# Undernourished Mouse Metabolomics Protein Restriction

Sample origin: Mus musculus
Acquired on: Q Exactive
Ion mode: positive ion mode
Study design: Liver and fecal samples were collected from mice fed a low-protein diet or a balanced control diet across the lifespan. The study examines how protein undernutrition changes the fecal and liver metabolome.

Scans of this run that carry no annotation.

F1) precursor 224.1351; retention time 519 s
Major (>15%): 56.944, 72.939, 79.057, 93.073, 97.972, 113.967, 141.963, 155.980, 159.974, 165.060, 224.135. Minor (<15%): 58.067, 91.057, 96.941, 121.069, 131.978, 177.962, 200.979.

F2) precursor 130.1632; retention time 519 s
Major (>15%): 88.115, 130.163. Minor (<15%): 57.072, 72.083, 74.026, 74.099, 78.001, 87.007, 96.012, 113.967.

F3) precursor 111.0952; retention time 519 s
Major (>15%): 70.067, 111.095. Minor (<15%): 57.981, 69.047, 83.063, 88.007, 89.981, 93.048, 97.012, 101.134, 103.118.

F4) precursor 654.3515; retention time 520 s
Major (>15%): 57.072, 83.052, 147.121, 337.033, 393.097, 525.196, 581.260, 637.324. Minor (<15%): 91.057, 141.074, 175.021, 227.054, 239.053, 469.133.

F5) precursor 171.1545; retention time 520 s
Major (>15%): 55.056, 72.047, 83.088, 89.074, 171.154. Minor (<15%): 100.115.

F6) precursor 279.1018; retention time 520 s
Major (>15%): 149.028, 201.053, 219.064, 279.102. Minor (<15%): 85.940, 91.057, 173.057.

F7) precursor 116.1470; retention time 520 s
Major (>15%): 74.099, 98.099, 116.147. Minor (<15%): 70.067, 72.083, 81.072, 100.115.

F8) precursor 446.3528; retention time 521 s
Major (>15%): 150.072, 151.080, 165.096, 191.112, 428.339, 446.352. Minor (<15%): 81.072, 122.076, 123.084, 152.088, 177.097.

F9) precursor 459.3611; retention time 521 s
Major (>15%): 69.072, 95.088, 149.100, 165.096, 205.129, 441.348. Minor (<15%): 55.056, 81.072, 93.073, 107.089, 109.105, 119.089, 135.121, 163.117, 191.113, 203.113, 413.353, 459.362.

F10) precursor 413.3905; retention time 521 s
Major (>15%): 149.101, 175.117, 189.133, 413.391. Minor (<15%): 57.072, 97.068, 109.068, 151.079, 174.109, 203.149.

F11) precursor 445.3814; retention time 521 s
Major (>15%): 165.096. Minor (<15%): 69.072, 83.088, 95.088, 109.104, 137.100, 151.080, 191.112, 203.113, 205.128, 231.144, 371.306, 427.369.

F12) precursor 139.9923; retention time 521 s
Major (>15%): 58.031, 58.067, 70.067, 83.063, 98.074, 99.058, 116.976, 122.075. Minor (<15%): 55.031, 57.047, 57.937, 69.072, 71.062, 72.083, 81.047, 97.079, 123.095.

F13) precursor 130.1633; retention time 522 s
Major (>15%): 87.007, 88.115, 130.163. Minor (<15%): 57.072, 72.083, 74.099, 78.001, 86.099, 113.967.

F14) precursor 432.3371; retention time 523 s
Major (>15%): 137.064, 149.101, 150.104, 177.096, 189.133, 190.137, 432.337. Minor (<15%): 79.057, 93.073, 105.073, 119.089, 121.069, 136.056, 138.072, 203.150, 386.329, 414.324, 414.392.

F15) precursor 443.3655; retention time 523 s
Major (>15%): 69.072, 81.072, 95.089, 109.105, 165.096, 443.365. Minor (<15%): 55.056, 67.056, 83.088, 93.073, 105.073, 123.121, 133.105, 137.101, 149.101, 163.117, 177.097, 205.129.

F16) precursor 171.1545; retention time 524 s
Major (>15%): 55.056, 72.047, 83.088, 89.074, 171.154. Minor (<15%): 100.115.

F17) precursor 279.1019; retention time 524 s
Major (>15%): 149.028, 201.053, 219.063, 279.102. Minor (<15%): 81.073, 87.114, 140.013, 171.042, 173.057.

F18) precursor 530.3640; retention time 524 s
Major (>15%): 81.072, 107.089, 151.080, 197.087. Minor (<15%): 50.029, 73.938, 79.056, 93.073, 109.105, 132.860, 135.120, 139.152, 158.083, 177.060, 258.996, 324.111, 422.470, 428.831.

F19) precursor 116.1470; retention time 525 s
Major (>15%): 74.099, 98.099, 116.147. Minor (<15%): 70.067, 72.083, 81.072.

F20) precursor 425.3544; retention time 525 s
Major (>15%): 81.072, 95.088, 165.096, 425.354. Minor (<15%): 55.056, 67.056, 69.072, 83.088, 93.073, 107.089, 109.104, 119.089, 123.120, 133.105, 135.121, 137.100, 177.097, 234.240.

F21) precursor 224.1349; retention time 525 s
Major (>15%): 56.944, 93.073, 97.972, 113.967, 141.963, 155.979, 159.974, 165.059, 200.978, 224.135. Minor (<15%): 58.067, 72.939, 79.057, 91.057, 114.952, 121.069, 131.978, 177.961.

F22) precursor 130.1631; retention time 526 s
Major (>15%): 87.007, 88.115, 130.163. Minor (<15%): 57.072, 74.026, 74.099, 78.001, 96.012, 113.967.

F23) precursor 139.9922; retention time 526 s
Major (>15%): 55.031, 58.067, 69.072, 70.067, 83.063, 116.975. Minor (<15%): 72.083, 74.099, 98.087, 109.856, 115.059, 123.096.

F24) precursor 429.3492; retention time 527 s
Major (>15%): 149.101, 165.060. Minor (<15%): 55.056, 57.072, 69.072, 81.072, 83.088, 95.088, 109.104, 121.105, 151.080, 165.096, 191.112, 205.092, 411.337.

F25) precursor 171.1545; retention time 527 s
Major (>15%): 55.056, 72.047, 83.088, 89.074, 171.154. Minor (<15%): 100.115.

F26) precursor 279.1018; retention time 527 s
Major (>15%): 149.028, 201.052, 219.063, 279.101. Minor (<15%): 59.023, 67.056, 83.075, 107.059, 173.057, 256.218.

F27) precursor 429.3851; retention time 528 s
Major (>15%): 149.101, 165.060. Minor (<15%): 55.056, 57.072, 69.072, 81.072, 83.088, 93.073, 95.088, 109.104, 121.105, 137.064, 151.080, 165.096, 191.112, 205.093, 411.336.

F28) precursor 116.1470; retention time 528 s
Major (>15%): 74.099, 98.099, 116.147. Minor (<15%): 70.067, 71.088, 72.083, 81.072, 100.115.

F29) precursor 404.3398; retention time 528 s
Major (>15%): 105.073, 121.068, 137.100, 164.088, 165.096, 404.340. Minor (<15%): 69.072, 81.072, 85.032, 93.073, 109.104, 136.092, 166.100, 177.096, 205.129, 232.131.

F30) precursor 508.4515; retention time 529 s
Major (>15%): 165.096, 389.316, 427.370. Minor (<15%): 69.072, 81.072, 95.088, 149.101, 205.129.

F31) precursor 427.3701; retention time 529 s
Major (>15%): 69.072, 165.096, 427.370. Minor (<15%): 55.056, 57.072, 67.056, 81.072, 83.088, 95.088, 97.104, 109.104, 137.100, 149.100, 163.117, 177.096, 191.112, 203.113, 205.129.

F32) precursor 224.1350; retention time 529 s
Major (>15%): 56.944, 72.939, 93.073, 97.972, 113.967, 141.963, 155.979, 159.974, 165.060, 200.978, 224.135. Minor (<15%): 58.067, 79.057, 91.057, 119.053, 121.068, 131.978, 177.962.

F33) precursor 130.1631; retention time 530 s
Major (>15%): 88.115, 130.163. Minor (<15%): 57.072, 72.083, 74.099, 86.099, 87.007, 113.074, 113.967.

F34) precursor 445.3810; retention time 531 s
Major (>15%): 69.072, 165.096, 427.370. Minor (<15%): 55.056, 57.072, 81.072, 83.088, 95.088, 97.104, 109.104, 111.120, 137.100, 149.101, 163.117, 177.096, 191.112, 203.113, 205.128.

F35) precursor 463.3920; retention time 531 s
Major (>15%): 69.072, 165.096, 427.369. Minor (<15%): 55.056, 57.072, 81.072, 83.088, 95.088, 97.104, 109.105, 111.120, 137.100, 149.101, 163.117, 177.096, 191.112, 203.113, 205.128.

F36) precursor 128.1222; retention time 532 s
Major (>15%): 70.067, 85.079, 111.095. Minor (<15%): 59.062, 128.122.

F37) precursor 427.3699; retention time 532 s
Major (>15%): 69.072, 165.096, 427.369. Minor (<15%): 55.056, 57.072, 81.072, 83.088, 95.088, 97.104, 109.104, 137.100, 149.101, 163.117, 177.097, 191.113, 203.113, 205.129.

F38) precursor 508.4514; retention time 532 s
Major (>15%): 69.072, 165.096, 427.370. Minor (<15%): 55.056, 81.072, 83.088, 95.088, 149.101, 163.117, 177.096, 205.129.

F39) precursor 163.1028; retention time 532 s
Major (>15%): 54.036, 81.047, 82.055, 122.075, 123.083, 163.103. Minor (<15%): 95.063, 136.091, 140.086.

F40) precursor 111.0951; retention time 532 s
Major (>15%): 70.067, 111.095. Minor (<15%): 68.052, 69.047, 83.063, 88.007, 93.047, 96.071.

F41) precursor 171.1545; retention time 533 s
Major (>15%): 55.056, 72.047, 83.088, 89.074, 171.154. Minor (<15%): 100.115.

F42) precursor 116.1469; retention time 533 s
Major (>15%): 74.099, 98.099, 116.147. Minor (<15%): 57.072, 70.067, 71.088, 72.083, 81.072.

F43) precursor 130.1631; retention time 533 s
Major (>15%): 88.115, 130.163. Minor (<15%): 57.072, 74.099, 78.001, 87.007, 113.967.

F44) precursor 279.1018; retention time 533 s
Major (>15%): 149.028, 201.052, 219.064, 279.102. Minor (<15%): 79.057, 173.057, 217.876.

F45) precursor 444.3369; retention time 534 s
Major (>15%): 150.072, 151.080, 189.097, 191.113, 398.329, 426.323, 444.337. Minor (<15%): 67.056, 69.072, 81.072, 93.072, 95.088, 109.104, 123.084, 135.085, 152.086, 165.096, 217.225.

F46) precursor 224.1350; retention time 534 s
Major (>15%): 56.944, 72.939, 93.073, 97.972, 113.967, 131.978, 141.963, 155.979, 159.974, 165.060, 200.978, 224.135. Minor (<15%): 79.057, 91.057, 114.952, 121.068, 156.987, 177.962.

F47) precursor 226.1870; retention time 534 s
Major (>15%): 67.056, 81.072, 93.073, 95.088, 107.089, 114.960, 115.968, 116.975, 117.983, 143.963, 161.974, 173.137, 226.186. Minor (<15%): 79.057, 83.088, 131.090, 139.992, 184.991.

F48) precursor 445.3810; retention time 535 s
Major (>15%): 69.072, 165.096. Minor (<15%): 55.056, 57.072, 81.072, 83.088, 95.088, 109.105, 137.100, 149.101, 151.080, 163.116, 177.096, 191.112, 203.113, 205.128, 427.372, 445.381.

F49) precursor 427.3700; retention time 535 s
Major (>15%): 69.072, 165.096. Minor (<15%): 55.056, 57.072, 81.072, 83.088, 95.088, 97.104, 109.105, 137.100, 149.101, 163.117, 191.113, 205.128, 427.371.

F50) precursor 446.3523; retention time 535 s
Major (>15%): 150.072, 151.080, 165.096, 191.112, 446.350. Minor (<15%): 55.056, 69.072, 81.072, 83.088, 95.088, 122.076, 123.084, 135.085, 152.088, 166.099, 177.096, 400.345, 428.336.

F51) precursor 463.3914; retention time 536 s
Major (>15%): 69.072, 165.096, 177.060, 427.371, 445.382. Minor (<15%): 55.056, 81.072, 83.088, 95.088, 97.104, 109.104, 145.033, 149.101, 151.080, 163.117, 177.096, 203.112, 205.129.

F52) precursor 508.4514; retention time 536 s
Major (>15%): 69.072, 165.096, 427.370, 445.382. Minor (<15%): 55.056, 57.072, 83.088, 95.088, 97.104, 109.104, 149.101, 151.080, 163.116, 177.096, 191.112, 205.128.

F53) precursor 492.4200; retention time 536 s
Major (>15%): 57.072, 69.072, 83.088, 97.104, 151.080, 167.075, 429.349. Minor (<15%): 55.056, 71.088, 81.072, 95.088, 137.064, 165.060, 181.091, 193.092, 207.108, 221.124, 347.268.

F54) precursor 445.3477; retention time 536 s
Major (>15%): 69.072, 165.096. Minor (<15%): 55.056, 57.072, 81.072, 83.088, 95.088, 97.104, 109.104, 137.100, 149.101, 151.080, 163.117, 177.096, 191.112, 203.113, 205.128, 427.372.

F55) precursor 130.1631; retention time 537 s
Major (>15%): 88.115, 130.163. Minor (<15%): 57.072, 74.099, 87.007, 113.967.

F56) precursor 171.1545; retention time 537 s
Major (>15%): 55.056, 72.047, 83.088, 89.074, 100.115, 171.154.

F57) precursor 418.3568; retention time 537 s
Major (>15%): 137.064, 138.072, 177.096, 400.345. Minor (<15%): 69.072, 81.072, 95.088, 109.104, 121.068, 136.056, 150.072, 163.080.

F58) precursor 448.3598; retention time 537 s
Major (>15%): 69.072, 150.072, 151.080, 152.083, 165.096, 166.099, 191.112, 429.341, 430.349, 448.358. Minor (<15%): 55.056, 95.088, 122.076, 123.084, 167.076, 167.102, 192.116, 402.353.

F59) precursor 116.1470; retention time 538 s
Major (>15%): 74.099, 98.099, 116.147. Minor (<15%): 57.072, 70.067, 71.088, 72.083, 81.072, 100.115.

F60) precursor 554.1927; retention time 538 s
Major (>15%): 73.049, 91.060, 223.070, 225.050, 268.987, 285.018, 299.070, 355.080, 371.112. Minor (<15%): 61.012, 114.077, 167.061, 227.029, 267.007, 281.059, 283.038, 297.092, 373.090.

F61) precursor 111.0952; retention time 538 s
Major (>15%): 70.067, 111.095. Minor (<15%): 69.047, 83.063, 88.007, 93.047, 97.012.

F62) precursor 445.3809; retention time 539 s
Major (>15%): 69.072, 165.096, 427.370. Minor (<15%): 55.056, 57.072, 81.072, 83.088, 95.088, 97.104, 109.104, 111.120, 137.100, 149.100, 163.117, 177.096, 191.112, 203.113, 205.128.

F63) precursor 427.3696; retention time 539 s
Major (>15%): 69.072, 165.096, 427.369. Minor (<15%): 55.056, 57.072, 81.072, 83.088, 95.088, 109.104, 137.100, 149.100, 151.080, 177.097, 191.112, 203.113, 205.129.

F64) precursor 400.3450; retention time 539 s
Major (>15%): 69.072, 136.056, 137.064, 138.071, 177.096, 400.345. Minor (<15%): 50.952, 81.072, 83.088, 95.088, 109.068, 109.104, 121.069, 123.048, 150.072, 163.080, 175.082, 255.029.

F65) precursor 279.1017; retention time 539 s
Major (>15%): 149.028, 201.053, 219.063, 279.102. Minor (<15%): 58.892, 81.072, 86.098, 143.814, 171.041, 173.056, 209.140.

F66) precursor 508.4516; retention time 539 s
Major (>15%): 165.096, 427.370, 445.381. Minor (<15%): 55.056, 57.072, 69.072, 81.072, 83.088, 95.088, 97.104, 107.089, 109.105, 149.101, 163.117, 177.011, 177.096, 205.128, 402.366.

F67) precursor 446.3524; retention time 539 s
Major (>15%): 69.072, 151.080, 165.096, 166.099, 446.352. Minor (<15%): 55.056, 57.072, 81.072, 83.088, 95.088, 123.084, 137.100, 149.101, 150.072, 163.116, 191.113, 205.128, 428.339.

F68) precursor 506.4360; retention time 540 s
Major (>15%): 165.096, 205.128, 443.366. Minor (<15%): 81.072, 82.946, 105.959, 143.013, 149.100, 177.097, 191.112, 285.154, 317.083, 447.832.

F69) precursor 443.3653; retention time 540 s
Major (>15%): 81.072, 95.088, 165.096, 205.129, 443.367. Minor (<15%): 67.056, 69.072, 71.051, 83.088, 109.104, 123.121, 137.100, 149.100, 163.117, 177.096, 191.112, 425.354.

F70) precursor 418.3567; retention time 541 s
Major (>15%): 136.056, 137.064, 138.072, 150.072, 151.080, 177.096, 400.346, 418.358. Minor (<15%): 69.072, 81.072, 95.088, 108.060, 109.068, 109.105, 121.069, 161.065, 163.081, 191.113.

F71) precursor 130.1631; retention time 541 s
Major (>15%): 88.115, 130.163. Minor (<15%): 57.072, 74.099, 87.007.

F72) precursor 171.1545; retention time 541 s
Major (>15%): 55.056, 72.047, 83.088, 89.074, 100.115, 171.154.

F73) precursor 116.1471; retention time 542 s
Major (>15%): 74.099, 98.099, 116.147. Minor (<15%): 56.051, 58.067, 70.067, 71.088, 72.083, 81.072.

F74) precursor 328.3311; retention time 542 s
Major (>15%): 62.062, 328.332. Minor (<15%): 57.072, 71.088, 85.104, 95.088, 311.304.
